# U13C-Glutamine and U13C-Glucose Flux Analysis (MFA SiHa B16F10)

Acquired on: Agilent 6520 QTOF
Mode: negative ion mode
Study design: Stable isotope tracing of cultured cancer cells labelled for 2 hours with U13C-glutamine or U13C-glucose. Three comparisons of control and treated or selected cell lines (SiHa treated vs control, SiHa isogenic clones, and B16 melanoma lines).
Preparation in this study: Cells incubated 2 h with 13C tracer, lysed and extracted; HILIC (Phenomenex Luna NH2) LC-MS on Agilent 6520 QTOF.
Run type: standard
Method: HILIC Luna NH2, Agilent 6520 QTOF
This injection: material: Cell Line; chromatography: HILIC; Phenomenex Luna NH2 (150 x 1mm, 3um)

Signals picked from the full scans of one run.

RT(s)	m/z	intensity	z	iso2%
1626	261.130	1.2e3	-	-
1626	641.350	1.2e3	-	-
1626	669.370	1.1e3	-	-
1626	644.355	1.1e3	-	-
1626	474.291	1.0e3	-	-
1626	509.311	9.9e2	-	-
1626	505.294	9.3e2	-	-
1626	671.357	9.3e2	1	-
1626	553.337	9.2e2	-	-
1626	611.342	8.1e2	-	-
1626	638.354	7.9e2	-	-
1626	610.338	7.9e2	-	-
1626	233.104	7.7e2	-	-
1627	448.267	1.5e3	-	-
1627	491.300	1.4e3	-	-
1627	363.208	1.3e3	-	-
1627	483.303	1.3e3	-	-
1627	685.373	1.2e3	1	-
1627	477.288	1.2e3	-	-
1627	313.238	1.1e3	-	-
1627	737.369	1.0e3	-	-
1627	717.388	1.0e3	-	-
1627	727.387	9.7e2	-	-
1627	582.352	9.3e2	-	-
1627	391.235	9.3e2	-	-
1627	729.393	8.7e2	-	-
1627	451.278	8.0e2	-	-
1627	807.404	7.8e2	-	-
1627	420.236	7.8e2	-	-
1628	489.295	1.4e3	-	-
1628	450.286	1.2e3	-	-
1628	248.176	1.1e3	-	-
1628	494.298	1.1e3	-	-
1628	499.297	1.0e3	-	-
1628	462.274	1.0e3	-	-
1628	507.298	9.7e2	-	-
1628	217.103	9.3e2	-	-
1628	691.374	9.1e2	-	-
1628	775.411	8.2e2	-	-
1628	749.373	8.2e2	-	-
